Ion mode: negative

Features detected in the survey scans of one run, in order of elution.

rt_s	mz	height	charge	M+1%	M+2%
597	241.798	3.0e0	-	-	-
597	262.861	9.1e0	-	-	-
597	106.993	2.0e0	-	-	-
598	118.991	8.1e0	-	-	-
598	190.817	4.1e0	-	-	-
598	126.929	5.1e0	-	-	-
598	517.140	2.0e0	-	-	-
599	172.824	1.0e1	-	-	-
599	127.870	2.8e1	-	-	-
599	173.870	1.4e1	-	-	-
599	179.843	5.1e0	-	-	-
600	405.270	1.9e1	-	-	-
600	112.990	8.7e0	-	-	-
600	178.862	5.1e0	-	-	-
600	145.928	1.5e1	-	-	-
600	114.936	1.2e1	-	-	-
600	129.874	8.1e0	-	-	-
601	146.938	1.7e1	-	-	-
601	170.832	1.3e1	-	-	-
601	102.950	2.5e1	-	-	-
601	759.546	2.3e0	-	-	-
602	197.805	2.3e1	-	-	-
602	159.868	1.3e1	-	-	-
602	103.918	1.1e1	-	-	-
603	160.841	2.4e1	-	-	-
603	134.894	1.7e1	-	-	-
603	157.860	5.2e0	-	-	-
603	117.928	2.5e1	-	-	-
603	655.622	3.0e0	-	-	-
605	100.931	2.7e1	-	-	-
605	125.927	1.8e1	-	-	-
605	135.897	8.1e0	-	-	-
606	137.007	3.2e1	-	-	-
606	168.836	1.1e1	-	-	-
606	151.872	8.1e0	-	-	-
606	189.859	8.1e0	-	-	-
606	308.748	2.0e0	-	-	-
606	145.932	1.0e1	-	-	-
607	153.872	1.1e1	-	-	-
607	205.835	9.1e0	-	-	-
